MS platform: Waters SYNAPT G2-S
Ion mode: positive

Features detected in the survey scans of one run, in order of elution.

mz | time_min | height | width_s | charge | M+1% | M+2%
187.121 | 3.16 | 2.0e2 | 19 | - | - | -
190.930 | 3.16 | 1.8e2 | 24 | - | - | -
78.977 | 3.16 | 1.7e2 | 24 | - | - | -
201.144 | 3.16 | 1.2e2 | 14 | - | - | -
284.295 | 3.19 | 2.7e2 | 17 | - | - | -
125.979 | 3.19 | 2.6e2 | 27 | - | - | -
140.996 | 3.19 | 2.1e2 | 30 | - | - | -
86.011 | 3.19 | 1.8e2 | 16 | - | - | -
218.861 | 3.19 | 8.3e1 | 14 | - | - | -
194.113 | 3.21 | 3.7e2 | 40 | - | - | -
312.325 | 3.21 | 3.5e2 | 6 | - | - | -
163.033 | 3.21 | 2.0e2 | 31 | - | - | -
122.053 | 3.21 | 1.6e2 | 16 | - | - | -
178.903 | 3.21 | 1.5e2 | 13 | - | - | -
179.101 | 3.21 | 1.4e2 | 19 | - | - | -
204.114 | 3.21 | 1.1e2 | 13 | - | - | -
177.122 | 3.23 | 2.0e2 | 11 | - | - | -
391.268 | 3.23 | 1.0e2 | 27 | - | - | -
301.077 | 3.25 | 3.2e2 | 21 | - | - | -
154.977 | 3.25 | 3.0e2 | 53 | - | - | -
141.930 | 3.25 | 2.5e2 | 25 | - | - | -
281.099 | 3.25 | 1.6e2 | 9 | - | - | -
199.145 | 3.25 | 1.3e2 | 28 | - | - | -
182.026 | 3.25 | 1.1e2 | 16 | - | - | -
118.080 | 3.28 | 2.5e2 | 10 | - | - | -
126.980 | 3.28 | 2.2e2 | 20 | - | - | -
279.862 | 3.28 | 2.1e2 | 21 | - | - | -
105.028 | 3.28 | 2.0e2 | 35 | - | - | -
139.957 | 3.28 | 2.0e2 | 14 | - | - | -
179.059 | 3.28 | 1.4e2 | 12 | - | - | -
70.935 | 3.28 | 1.3e2 | 20 | - | - | -
160.958 | 3.28 | 8.9e1 | 11 | - | - | -
221.892 | 3.28 | 7.7e1 | 11 | - | - | -
120.005 | 3.31 | 3.0e2 | 32 | - | - | -
192.937 | 3.31 | 2.2e2 | 11 | - | - | -
92.993 | 3.31 | 1.3e2 | 16 | - | - | -
236.939 | 3.31 | 1.1e2 | 17 | - | - | -
140.960 | 3.33 | 3.3e2 | 45 | - | - | -
268.911 | 3.33 | 2.8e2 | 14 | - | - | -
293.109 | 3.33 | 1.6e2 | 10 | - | - | -
194.933 | 3.33 | 7.8e1 | 17 | - | - | -
181.044 | 3.38 | 2.5e2 | 17 | - | - | -
230.886 | 3.39 | 4.1e2 | 28 | - | - | -
413.274 | 3.39 | 1.8e2 | 10 | - | - | -
168.950 | 3.39 | 1.6e2 | 20 | - | - | -
368.270 | 3.39 | 1.4e2 | 12 | - | - | -
133.921 | 3.41 | 1.0e2 | 8 | - | - | -
213.886 | 3.41 | 1.0e2 | 14 | - | - | -
184.989 | 3.43 | 3.3e2 | 6 | - | - | -
195.906 | 3.43 | 3.2e2 | 12 | - | - | -
131.923 | 3.43 | 2.5e2 | 12 | - | - | -
175.105 | 3.44 | 1.7e2 | 13 | - | - | -
116.970 | 3.46 | 3.0e2 | 7 | - | - | -
143.975 | 3.46 | 1.6e2 | 6 | - | - | -
284.297 | 3.46 | 1.4e2 | 13 | - | - | -
285.299 | 3.46 | 1.3e2 | 7 | - | - | -
174.144 | 3.49 | 3.0e2 | 11 | - | - | -
197.124 | 3.49 | 2.9e2 | 11 | - | - | -
136.916 | 3.49 | 2.3e2 | 13 | - | - | -
94.958 | 3.49 | 2.2e2 | 4 | - | - | -
184.882 | 3.49 | 1.7e2 | 9 | - | - | -
207.981 | 3.49 | 1.2e2 | 12 | - | - | -
98.963 | 3.51 | 3.4e2 | 7 | - | - | -
209.977 | 3.51 | 1.6e2 | 13 | - | - | -
136.925 | 3.53 | 2.5e2 | 18 | - | - | -
168.993 | 3.53 | 1.1e2 | 11 | - | - | -
192.142 | 3.54 | 2.1e2 | 14 | - | - | -
429.249 | 3.54 | 2.0e2 | 12 | - | - | -
219.056 | 3.54 | 1.7e2 | 17 | - | - | -
122.054 | 3.54 | 1.3e2 | 13 | - | - | -
156.957 | 3.54 | 1.2e2 | 17 | - | - | -
178.905 | 3.59 | 1.9e2 | 11 | - | - | -
154.976 | 3.59 | 1.8e2 | 20 | - | - | -
136.929 | 3.60 | 1.2e2 | 12 | - | - | -
367.266 | 3.60 | 1.0e2 | 5 | - | - | -
192.946 | 3.62 | 2.2e2 | 11 | - | - | -
131.925 | 3.62 | 1.0e2 | 7 | - | - | -
219.053 | 3.63 | 2.8e2 | 2 | - | - | -
98.979 | 3.63 | 1.3e2 | 36 | - | - | -
104.003 | 3.63 | 4.0e2 | 7 | - | - | -
301.078 | 3.63 | 3.5e2 | 14 | - | - | -
219.137 | 3.63 | 2.9e2 | 11 | - | - | -
166.953 | 3.63 | 2.5e2 | 27 | - | - | -
201.883 | 3.63 | 1.9e2 | 17 | - | - | -
170.091 | 3.63 | 1.8e2 | 10 | - | - | -
181.119 | 3.63 | 1.1e2 | 6 | - | - | -
250.123 | 3.63 | 6.5e1 | 9 | - | - | -
86.011 | 3.64 | 1.9e2 | 7 | - | - | -
193.923 | 3.64 | 1.1e2 | 4 | - | - | -
204.113 | 3.64 | 9.4e1 | 9 | - | - | -
186.896 | 3.64 | 7.7e1 | 10 | - | - | -
93.967 | 3.64 | 6.8e1 | 3 | - | - | -
172.128 | 3.65 | 3.1e2 | 17 | - | - | -
214.137 | 3.65 | 2.2e2 | 9 | - | - | -
138.983 | 3.65 | 2.0e2 | 6 | - | - | -
114.965 | 3.65 | 1.7e2 | 20 | - | - | -
258.884 | 3.65 | 1.6e2 | 6 | - | - | -
86.946 | 3.65 | 1.5e2 | 10 | - | - | -
110.002 | 3.65 | 1.2e2 | 42 | - | - | -
138.967 | 3.67 | 2.4e2 | 6 | - | - | -
140.998 | 3.67 | 1.7e2 | 11 | - | - | -
293.109 | 3.67 | 1.1e2 | 10 | - | - | -
142.957 | 3.69 | 2.2e2 | 5 | - | - | -
367.266 | 3.69 | 1.3e2 | 10 | - | - | -
125.957 | 3.69 | 1.2e2 | 15 | - | - | -
112.959 | 3.69 | 1.1e2 | 7 | - | - | -
277.873 | 3.69 | 9.0e1 | 8 | - | - | -
92.993 | 3.69 | 8.4e1 | 11 | - | - | -
268.909 | 3.71 | 2.1e2 | 12 | - | - | -
214.916 | 3.72 | 3.6e2 | 10 | - | - | -
181.105 | 3.72 | 1.5e2 | 15 | - | - | -
189.933 | 3.72 | 1.2e2 | 7 | - | - | -
200.142 | 3.74 | 3.6e2 | 11 | - | - | -
192.142 | 3.74 | 1.9e2 | 10 | - | - | -
152.975 | 3.74 | 1.9e2 | 9 | - | - | -
317.046 | 3.74 | 1.0e2 | 9 | - | - | -
195.908 | 3.78 | 2.8e2 | 26 | - | - | -
284.299 | 3.78 | 2.4e2 | 10 | - | - | -
247.892 | 3.78 | 1.8e2 | 6 | - | - | -
92.959 | 3.78 | 1.4e2 | 8 | - | - | -
114.977 | 3.78 | 1.0e2 | 9 | - | - | -
161.091 | 3.80 | 2.0e2 | 12 | - | - | -
94.959 | 3.80 | 1.5e2 | 12 | - | - | -
209.977 | 3.80 | 1.2e2 | 11 | - | - | -
134.936 | 3.81 | 4.6e2 | 10 | - | - | -
137.958 | 3.81 | 3.9e2 | 7 | - | - | -
281.098 | 3.81 | 2.1e2 | 10 | - | - | -
204.115 | 3.82 | 1.5e2 | 5 | - | - | -
207.983 | 3.82 | 1.4e2 | 8 | - | - | -
220.931 | 3.82 | 1.4e2 | 8 | - | - | -
183.108 | 3.83 | 3.6e2 | 14 | - | - | -
209.924 | 3.83 | 3.1e2 | 13 | - | - | -
140.960 | 3.83 | 2.9e2 | 7 | - | - | -
120.005 | 3.83 | 1.9e2 | 16 | - | - | -
181.928 | 3.83 | 1.5e2 | 4 | - | - | -
140.956 | 3.83 | 1.5e2 | 16 | - | - | -
223.904 | 3.83 | 1.3e2 | 3 | - | - | -
138.957 | 3.83 | 1.1e2 | 17 | - | - | -
133.921 | 3.83 | 9.5e1 | 14 | - | - | -
170.090 | 3.84 | 1.4e2 | 19 | - | - | -
162.931 | 3.85 | 1.6e2 | 8 | - | - | -
190.929 | 3.85 | 1.2e2 | 5 | - | - | -
126.982 | 3.86 | 2.5e2 | 29 | - | - | -
163.106 | 3.86 | 1.1e2 | 9 | - | - | -
116.970 | 3.87 | 2.9e2 | 4 | - | - | -
312.327 | 3.87 | 2.2e2 | 10 | - | - | -
187.123 | 3.87 | 2.1e2 | 13 | - | - | -
116.022 | 3.87 | 1.8e2 | 5 | - | - | -
124.950 | 3.87 | 1.8e2 | 16 | - | - | -
176.979 | 3.87 | 1.6e2 | 7 | - | - | -
131.925 | 3.87 | 1.4e2 | 4 | - | - | -
177.123 | 3.87 | 1.3e2 | 12 | - | - | -
138.959 | 3.87 | 1.2e2 | 5 | - | - | -
272.878 | 3.88 | 1.4e2 | 11 | - | - | -
309.186 | 3.88 | 1.4e2 | 5 | - | - | -
102.007 | 3.89 | 3.6e2 | 3 | - | - | -
141.977 | 3.89 | 3.2e2 | 4 | - | - | -
139.958 | 3.89 | 2.8e2 | 6 | - | - | -
260.934 | 3.89 | 1.3e2 | 6 | - | - | -
367.266 | 3.89 | 1.1e2 | 3 | - | - | -
149.018 | 3.90 | 4.0e2 | 7 | - | - | -
131.924 | 3.90 | 2.8e2 | 7 | - | - | -
284.293 | 3.90 | 2.7e2 | 5 | - | - | -
197.124 | 3.90 | 2.0e2 | 9 | - | - | -
193.926 | 3.90 | 1.7e2 | 16 | - | - | -
110.002 | 3.90 | 1.2e2 | 13 | - | - | -
161.007 | 3.91 | 3.0e2 | 6 | - | - | -
156.956 | 3.91 | 1.9e2 | 11 | - | - | -
90.970 | 3.91 | 1.9e2 | 5 | - | - | -
86.946 | 3.91 | 1.8e2 | 9 | - | - | -
186.895 | 3.91 | 1.2e2 | 5 | - | - | -
179.060 | 3.91 | 9.8e1 | 10 | - | - | -
131.076 | 3.92 | 2.4e2 | 3 | - | - | -
127.950 | 3.92 | 1.3e2 | 20 | - | - | -
368.273 | 3.92 | 1.1e2 | 9 | - | - | -
102.947 | 3.92 | 9.1e1 | 2 | - | - | -
226.897 | 3.92 | 8.6e1 | 5 | - | - | -
182.960 | 3.93 | 1.8e2 | 6 | - | - | -
100.925 | 3.93 | 1.5e2 | 8 | - | - | -
258.884 | 3.93 | 1.4e2 | 6 | - | - | -
112.962 | 3.93 | 1.1e2 | 5 | - | - | -
219.933 | 3.93 | 1.1e2 | 6 | - | - | -
293.109 | 3.93 | 1.0e2 | 13 | - | - | -
154.977 | 3.94 | 2.8e2 | 7 | - | - | -
136.924 | 3.94 | 2.7e2 | 6 | - | - | -
229.137 | 3.94 | 2.1e2 | 6 | - | - | -
135.075 | 3.94 | 1.9e2 | 14 | - | - | -
192.937 | 3.94 | 1.9e2 | 4 | - | - | -
136.915 | 3.94 | 1.6e2 | 6 | - | - | -
413.277 | 3.94 | 1.5e2 | 6 | - | - | -
111.961 | 3.95 | 2.3e2 | 10 | - | - | -
140.062 | 3.96 | 2.8e2 | 8 | - | - | -
140.997 | 3.96 | 2.3e2 | 4 | - | - | -
115.000 | 3.96 | 1.5e2 | 5 | - | - | -
219.056 | 3.99 | 2.2e2 | 9 | - | - | -
181.102 | 3.99 | 2.1e2 | 9 | - | - | -
114.958 | 3.99 | 1.9e2 | 7 | - | - | -
111.085 | 3.99 | 1.7e2 | 12 | - | - | -
140.956 | 3.99 | 1.3e2 | 5 | - | - | -
187.121 | 3.99 | 1.3e2 | 6 | - | - | -
